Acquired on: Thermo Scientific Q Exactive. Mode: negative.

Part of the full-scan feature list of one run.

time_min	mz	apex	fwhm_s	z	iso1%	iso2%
15.23	145.061	1.3e5	9	-	-	-
15.24	222.029	3.2e5	4	-	-	-
15.24	549.951	2.1e5	9	-	-	-
15.24	93.046	1.4e5	4	-	-	-
15.24	197.993	1.2e5	3	-	-	-
15.24	75.008	9.8e5	3	-	-	-
15.24	181.034	5.9e5	6	-	-	-
15.24	402.916	4.0e5	16	-	-	-
15.24	352.212	2.2e5	6	-	-	-
15.25	424.898	3.0e5	10	-	-	-
15.25	85.999	2.1e5	3	-	-	-
15.25	96.939	3.5e5	8	-	-	-
15.25	165.050	1.2e5	29	-	-	-
15.26	105.989	5.3e5	4	-	-	-
15.26	78.981	1.4e5	6	-	-	-
15.26	120.016	6.9e5	3	-	-	-
15.26	304.939	2.9e5	17	-	-	-
15.26	180.977	2.2e5	22	-	-	-
15.26	140.984	2.1e5	7	-	-	-
15.26	100.009	1.4e5	7	-	-	-
15.26	328.058	1.4e5	16	-	-	-
15.27	118.976	1.9e5	3	-	-	-
15.27	78.937	1.3e5	5	-	-	-
15.27	283.029	1.2e5	2	-	-	-
15.27	196.994	8.6e5	15	-	-	-
15.27	233.086	3.6e5	6	-	-	-
15.27	154.928	1.2e5	19	-	-	-
15.28	320.913	3.7e5	20	-	-	-
15.28	179.976	3.2e5	28	-	-	-
15.28	98.974	2.5e5	8	-	-	-
15.28	258.986	1.8e5	22	-	-	-
15.28	240.947	1.3e5	27	-	-	-
15.28	147.067	5.3e5	6	-	-	-
15.28	141.066	1.8e5	3	-	-	-
15.28	276.949	1.8e5	30	-	-	-
15.29	286.973	3.2e5	16	-	-	-
15.29	260.892	2.6e5	22	-	-	-
15.29	96.939	3.9e5	2	-	-	-
15.29	104.035	2.1e5	15	-	-	-
15.29	82.003	2.0e5	3	-	-	-
15.29	78.936	1.6e5	5	-	-	-
15.30	105.989	6.4e5	3	-	-	-
15.31	130.087	9.8e5	3	-	-	-
15.31	298.931	9.4e5	29	-	-	-
15.31	118.041	2.5e5	40	-	-	-
15.31	278.932	1.5e5	2	-	-	-
15.32	73.029	5.5e5	3	-	-	-
15.32	157.123	4.5e5	171	-	-	-
15.32	282.111	1.7e5	10	-	-	-
15.32	157.087	1.2e5	163	-	-	-
15.32	204.970	3.2e5	25	-	-	-
15.32	262.955	1.3e5	24	-	-	-
15.33	224.165	5.4e5	12	-	-	-
15.33	83.025	5.3e5	5	-	-	-
15.33	142.075	2.4e5	11	-	-	-
15.33	78.981	1.5e5	5	-	-	-
15.33	179.050	1.4e5	4	-	-	-
15.33	97.000	4.1e5	4	-	-	-
15.33	140.959	1.7e5	2	-	-	-
15.34	162.940	1.4e5	6	-	-	-
15.34	527.969	3.3e5	30	-	-	-
15.35	116.972	7.0e5	3	-	-	-
15.35	83.025	5.0e5	1	-	-	-
15.35	76.970	2.2e5	2	-	-	-
15.36	134.047	7.9e5	77	-	-	-
15.36	97.001	3.4e5	2	-	-	-
15.36	135.045	1.8e5	78	-	-	-
15.36	124.001	1.6e5	8	-	-	-
15.36	220.899	1.3e5	16	-	-	-
15.36	138.020	4.5e5	32	-	-	-
15.36	96.939	4.2e5	7	-	-	-
15.37	168.043	2.5e5	75	-	-	-
15.37	82.003	1.6e5	4	-	-	-
15.37	74.024	1.5e5	15	-	-	-
15.37	78.936	1.6e5	12	-	-	-
15.37	239.039	1.5e5	10	-	-	-
15.38	176.983	5.5e5	37	-	-	-
15.38	96.999	4.3e5	3	-	-	-
15.38	223.125	2.4e5	5	-	-	-
15.38	83.025	5.7e5	2	-	-	-
15.39	251.097	1.3e5	15	-	-	-
15.40	105.038	5.9e5	4	-	-	-
15.40	101.981	2.5e5	10	-	-	-
15.40	98.974	2.2e5	4	-	-	-
15.40	97.001	3.8e5	2	-	-	-
15.40	238.910	1.9e5	30	-	-	-
15.40	222.916	1.7e5	2	-	-	-
15.42	171.139	2.6e5	168	-	-	-
15.42	115.920	1.9e5	14	-	-	-
15.42	232.979	1.4e5	14	-	-	-
15.43	278.000	2.1e5	8	-	-	-
15.43	156.997	1.8e5	34	-	-	-
15.43	116.972	5.0e5	2	-	-	-
15.43	76.970	2.7e5	4	-	-	-
15.44	85.999	5.1e5	11	-	-	-
15.44	119.976	2.0e5	12	-	-	-
15.44	236.952	7.8e5	7	-	-	-
15.44	154.947	3.8e5	15	-	-	-
15.44	235.953	1.8e5	8	-	-	-
15.44	222.910	1.4e5	7	-	-	-
15.45	117.928	4.4e5	4	-	-	-
15.45	87.045	2.2e5	68	-	-	-
15.45	172.958	6.1e5	17	-	-	-
15.45	200.023	1.5e5	8	-	-	-
15.45	179.048	1.2e5	9	-	-	-
15.46	114.934	2.1e5	10	-	-	-
15.46	195.905	1.5e5	10	-	-	-
15.47	117.928	4.6e5	3	1	9	-
15.47	118.927	1.2e5	9	-	-	-
15.48	194.905	8.1e5	13	-	-	-
15.49	99.926	2.4e5	14	-	-	-
15.49	82.003	1.2e5	1	-	-	-
15.50	73.029	5.5e5	2	-	-	-
15.50	158.939	6.9e5	16	-	-	-
15.50	242.080	4.2e5	81	-	-	-
15.50	98.974	2.4e5	4	-	-	-
15.51	96.939	4.4e5	5	-	-	-
15.51	105.038	5.6e5	9	-	-	-
15.51	89.024	3.8e5	18	-	-	-
15.53	74.024	1.2e5	7	-	-	-
15.53	96.938	4.5e5	3	-	-	-
15.53	143.107	3.2e5	129	-	-	-
15.53	186.103	1.4e5	43	-	-	-
15.53	222.912	1.2e5	3	-	-	-
15.54	85.999	5.0e5	2	-	-	-
15.54	116.972	3.8e5	1	-	-	-
15.54	117.928	3.1e5	6	-	-	-
15.54	115.076	2.8e5	31	-	-	-
15.56	96.999	3.7e5	6	-	-	-
15.57	129.092	1.6e5	70	-	-	-
15.57	78.937	1.4e5	2	-	-	-
15.57	85.999	5.1e5	6	-	-	-
15.58	97.000	4.4e5	3	-	-	-
15.58	116.972	3.5e5	3	-	-	-
15.58	665.214	1.7e5	10	-	-	-
15.58	725.235	1.3e5	11	-	-	-
15.59	73.029	5.4e5	7	-	-	-
15.59	96.938	4.1e5	3	-	-	-
15.60	89.024	3.6e5	6	-	-	-
15.60	255.233	3.5e5	166	-	-	-
15.60	74.024	1.4e5	143	-	-	-
15.61	305.068	3.2e5	61	-	-	-
15.61	78.981	1.6e5	4	-	-	-
15.63	96.939	4.3e5	2	-	-	-
15.63	78.936	1.5e5	3	-	-	-
15.64	96.938	3.9e5	2	-	-	-
15.66	97.000	4.5e5	3	-	-	-
15.66	101.024	2.6e5	34	-	-	-
15.66	199.170	1.6e5	73	-	-	-
15.68	105.038	5.2e5	3	-	-	-
15.68	78.937	1.6e5	9	-	-	-
15.68	155.065	1.2e5	18	-	-	-
15.68	356.103	2.1e5	49	-	-	-
15.69	85.999	4.1e5	2	-	-	-
15.70	105.038	4.4e5	2	-	-	-
15.70	115.040	4.0e5	6	-	-	-
15.70	96.938	3.1e5	2	-	-	-
15.70	96.999	4.2e5	2	-	-	-
15.70	134.895	1.7e5	25	-	-	-
15.70	283.264	1.5e5	51	-	-	-
15.73	73.029	5.1e5	139	-	-	-
15.73	105.038	5.1e5	1	-	-	-
15.73	96.938	4.0e5	1	-	-	-
15.73	294.179	1.5e5	49	-	-	-
15.74	127.001	5.3e5	14	-	-	-
15.76	76.970	2.3e5	77	-	-	-
15.77	115.040	3.9e5	3	-	-	-
15.77	98.024	3.3e5	6	1	9	-
15.77	92.975	2.1e5	39	-	-	-
15.78	116.972	2.5e5	2	-	-	-
15.79	117.019	1.5e5	130	-	-	-
15.79	115.003	2.3e5	19	-	-	-
15.79	115.076	2.1e5	54	-	-	-
15.79	123.902	1.3e5	34	-	-	-
15.80	97.000	4.3e5	5	-	-	-
15.80	78.981	1.6e5	12	-	-	-
15.82	293.176	6.7e5	161	-	-	-
15.82	85.999	3.9e5	8	-	-	-
15.82	134.865	1.2e5	23	-	-	-
15.83	96.939	4.5e5	8	-	-	-
15.85	101.024	2.4e5	2	-	-	-
15.85	141.072	6.2e5	2	-	-	-
15.85	105.038	4.5e5	13	-	-	-
15.86	96.939	4.2e5	2	-	-	-
15.86	132.867	2.0e5	25	-	-	-
15.89	116.972	2.2e5	13	-	-	-
15.89	96.939	4.5e5	3	-	-	-
15.89	278.000	1.8e5	19	-	-	-
15.89	78.936	1.6e5	6	-	-	-
15.90	98.024	3.5e5	4	-	-	-
15.91	96.999	4.4e5	4	-	-	-
15.91	78.981	1.6e5	3	-	-	-
15.92	127.001	3.7e5	24	-	-	-
15.93	320.047	1.2e5	15	-	-	-
15.94	78.936	1.5e5	1	-	-	-
15.95	98.024	3.5e5	4	-	-	-
15.96	140.965	6.8e5	1	-	-	-
15.97	96.938	4.0e5	3	-	-	-
15.97	96.999	4.4e5	3	-	-	-
15.97	129.055	2.1e5	59	-	-	-
16.01	96.939	3.9e5	2	-	-	-
16.01	98.024	3.3e5	4	-	-	-
16.02	140.964	8.1e5	3	-	-	-
16.04	101.061	2.1e5	5	-	-	-
16.04	105.038	4.3e5	10	-	-	-
16.05	141.070	9.8e5	12	-	-	-
16.05	156.997	1.5e5	45	-	-	-
16.06	306.076	4.4e5	136	-	-	-
16.06	98.024	3.5e5	2	-	-	-
16.07	96.939	4.5e5	8	-	-	-
16.09	611.144	4.8e5	54	-	-	-
16.09	426.022	3.7e5	70	-	-	-
16.09	98.024	3.4e5	4	-	-	-
16.10	101.061	2.0e5	5	-	-	-
16.13	116.972	1.2e5	19	-	-	-
16.15	506.991	1.4e5	46	1	33	-
16.16	96.939	5.6e5	6	-	-	-
16.16	97.001	3.1e5	3	-	-	-
16.16	98.024	3.1e5	2	-	-	-
16.16	134.017	2.9e5	69	-	-	-
16.17	96.999	4.2e5	2	-	-	-
16.17	115.003	3.4e5	27	-	-	-
16.18	140.963	7.1e5	9	-	-	-
16.19	105.038	3.8e5	3	-	-	-
16.19	612.147	1.2e5	48	-	-	-
16.20	134.894	1.7e5	10	-	-	-
16.20	141.071	6.5e5	4	-	-	-
16.22	482.960	1.7e5	36	1	13	-
16.22	141.069	4.6e5	2	-	-	-
16.23	97.000	6.1e5	3	-	-	-
16.23	140.961	3.0e5	2	1	11	-
16.23	96.938	2.9e5	2	-	-	-
16.23	78.981	2.2e5	1	-	-	-
16.23	191.105	2.8e5	4	-	-	-
16.23	101.061	2.0e5	12	-	-	-
16.23	85.029	1.6e5	7	-	-	-
16.25	97.001	5.3e5	2	-	-	-
16.25	105.038	3.7e5	2	-	-	-
16.25	87.009	3.2e5	11	-	-	-
16.25	190.936	2.9e5	3	-	-	-
16.25	96.939	6.7e5	7	-	-	-
16.26	201.025	7.6e5	139	1	11	15
16.26	166.014	1.5e5	61	-	-	-
16.26	96.999	6.3e5	2	-	-	-
16.26	141.069	5.7e5	2	-	-	-
16.26	96.938	5.2e5	4	-	-	-
16.26	190.934	3.0e5	2	-	-	-
16.26	217.003	2.7e5	105	-	-	-
16.26	147.030	1.6e5	8	-	-	-
16.27	146.046	1.3e5	128	-	-	-
16.27	78.981	2.3e5	2	-	-	-
16.27	78.936	1.8e5	3	-	-	-
16.28	105.038	3.5e5	7	-	-	-
16.28	115.003	2.9e5	10	-	-	-
16.29	521.982	2.7e5	35	-	-	-
16.29	442.016	1.5e5	29	-	-	-
16.29	129.055	2.2e5	7	-	-	-
16.30	96.999	6.3e5	1	-	-	-
16.30	191.103	3.1e5	4	-	-	-
16.31	140.964	5.3e5	4	1	5	-
16.31	92.975	2.7e5	28	-	-	-
16.31	72.993	1.3e5	51	-	-	-
16.33	97.000	6.8e5	4	-	-	-
16.33	78.981	2.4e5	9	-	-	-
16.34	147.030	1.9e5	4	-	-	-
16.34	80.963	1.4e5	46	-	-	-
16.35	87.009	3.1e5	5	-	-	-
16.36	198.917	4.0e5	49	-	-	-
16.37	336.887	3.2e5	68	-	-	-
16.37	129.056	2.0e5	2	-	-	-
16.37	456.846	1.4e5	57	-	-	-
16.38	98.024	3.9e5	31	-	-	-
16.38	98.974	4.0e5	86	-	-	-
16.38	92.975	2.6e5	4	-	-	-
16.38	129.055	2.1e5	12	-	-	-
16.39	122.033	1.5e5	89	-	-	-
16.40	92.975	2.6e5	1	-	-	-
16.41	195.051	2.3e5	44	-	-	-
16.41	141.069	3.8e5	2	-	-	-
16.42	101.024	3.2e5	127	-	-	-
16.43	96.939	6.5e5	10	-	-	-
16.43	87.009	3.5e5	2	-	-	-
16.43	78.936	2.2e5	1	-	-	-
16.43	191.107	1.7e5	3	-	-	-
16.44	190.933	3.5e5	7	-	-	-
16.44	78.981	2.2e5	5	-	-	-
16.44	85.029	2.1e5	9	-	-	-
16.44	78.936	2.0e5	9	-	-	-
16.44	96.938	5.6e5	5	-	-	-
16.45	115.003	2.7e5	1	-	-	-
16.45	158.925	1.6e5	34	-	-	-
16.46	191.102	3.2e5	5	-	-	-
16.47	72.993	1.3e5	18	-	-	-
16.48	191.105	4.3e5	24	-	-	-
16.49	412.882	2.3e5	36	-	-	-
16.50	97.000	6.0e5	2	-	-	-
16.52	292.923	3.5e5	35	-	-	-
16.52	159.965	2.1e5	63	-	-	-
16.52	92.975	2.4e5	2	-	-	-
16.52	115.003	2.4e5	4	-	-	-
16.53	97.000	6.3e5	3	-	-	-
16.53	129.019	2.6e5	24	-	-	-
16.54	314.905	4.9e5	49	-	-	-
16.54	147.030	2.2e5	15	-	-	-
16.54	434.864	1.8e5	52	-	-	-
16.54	115.003	2.4e5	3	-	-	-
16.55	112.012	1.7e5	59	-	-	-
16.55	87.009	3.6e5	7	-	-	-
16.55	105.038	3.1e5	2	-	-	-
16.55	196.894	2.7e5	38	-	-	-
16.55	129.055	2.1e5	19	-	-	-
16.57	190.933	3.7e5	5	-	-	-
16.58	141.070	4.0e5	11	-	-	-
16.58	85.029	2.1e5	12	-	-	-
16.61	193.023	5.4e5	59	-	-	-
16.61	190.938	2.3e5	6	-	-	-
16.61	190.936	4.2e5	17	1	7	-
16.61	87.009	3.4e5	5	-	-	-
16.61	92.975	2.5e5	7	-	-	-
16.62	114.936	1.9e5	156	-	-	-
16.62	115.003	2.3e5	3	-	-	-
16.63	96.939	5.3e5	6	-	-	-
16.63	147.030	2.3e5	8	-	-	-
16.63	140.965	3.2e5	9	-	-	-
16.64	97.000	5.5e5	6	-	-	-
16.64	85.999	2.8e5	5	-	-	-
16.65	116.071	6.0e5	98	-	-	-
16.65	96.999	4.3e5	2	-	-	-
16.65	96.940	4.2e5	2	-	-	-
16.65	173.009	3.2e5	62	-	-	-
16.65	105.038	3.1e5	4	-	-	-
16.67	85.029	1.9e5	2	-	-	-
16.67	143.071	1.3e5	160	-	-	-
16.68	190.937	2.8e5	3	-	-	-
16.68	92.975	2.4e5	4	-	-	-
16.69	105.038	3.0e5	5	-	-	-
16.69	85.999	2.9e5	4	-	-	-
16.70	132.086	2.4e5	12	-	-	-
16.70	87.009	3.4e5	3	-	-	-
16.72	96.939	4.8e5	3	-	-	-
16.72	78.981	1.2e5	2	-	-	-
16.73	92.975	2.2e5	3	-	-	-
16.74	141.071	3.4e5	2	1	5	-
16.74	87.009	3.3e5	4	-	-	-
16.74	98.024	3.2e5	3	-	-	-
16.75	115.003	2.1e5	15	-	-	-
16.76	96.939	4.6e5	3	-	-	-
16.76	132.086	2.5e5	2	-	-	-
16.77	105.038	2.8e5	5	-	-	-
16.78	96.939	4.6e5	1	-	-	-
16.78	190.935	3.7e5	6	-	-	-
16.78	140.963	3.4e5	5	-	-	-
16.78	213.085	2.2e5	32	-	-	-
16.78	78.936	1.6e5	5	-	-	-
16.79	115.040	4.9e5	131	-	-	-
16.79	156.998	1.5e5	3	-	-	-
16.79	87.009	3.3e5	8	-	-	-
16.79	85.999	3.2e5	8	-	-	-
16.80	98.024	3.0e5	4	-	-	-
16.81	96.939	4.1e5	4	-	-	-
16.82	101.061	2.0e5	55	-	-	-
16.82	92.975	2.4e5	6	-	-	-
16.82	147.030	1.8e5	17	-	-	-
16.84	96.999	4.2e5	5	-	-	-
16.84	141.070	3.2e5	6	-	-	-
16.85	191.103	3.7e5	13	-	-	-
16.85	98.024	2.9e5	2	-	-	-
16.85	129.055	2.0e5	29	-	-	-
16.85	78.981	1.5e5	6	-	-	-
16.86	96.939	4.0e5	5	-	-	-
16.87	190.936	3.5e5	4	-	-	-
16.87	98.024	3.0e5	2	-	-	-
16.87	156.998	1.6e5	2	-	-	-
16.88	97.000	3.9e5	4	-	-	-
16.88	191.106	3.0e5	3	-	-	-
16.88	140.964	2.9e5	4	1	4	-
16.88	78.937	1.3e5	4	-	-	-
16.89	92.975	2.1e5	2	-	-	-
16.89	96.938	2.4e5	1	-	-	-
16.89	154.947	1.6e5	5	-	-	-
16.92	97.000	3.8e5	3	-	-	-
16.92	141.070	2.9e5	8	-	-	-
16.92	92.975	2.3e5	10	-	-	-
16.92	78.981	1.3e5	6	-	-	-
16.93	96.939	3.7e5	7	-	-	-
16.93	98.024	2.7e5	4	-	-	-
16.93	105.038	2.6e5	8	-	-	-
16.93	85.029	1.9e5	2	-	-	-
16.94	154.947	1.6e5	2	-	-	-
16.95	87.009	3.5e5	3	-	-	-
16.96	190.934	3.5e5	4	-	-	-
16.96	76.970	2.2e5	6	-	-	-
16.96	115.003	1.9e5	3	-	-	-
16.97	97.000	3.6e5	3	-	-	-
16.97	105.038	2.7e5	11	-	-	-
16.99	87.009	3.2e5	5	-	-	-
17.00	85.999	3.2e5	10	-	-	-
17.01	98.024	2.6e5	6	-	-	-
17.01	115.003	2.0e5	4	-	-	-
17.01	154.947	1.8e5	4	-	-	-
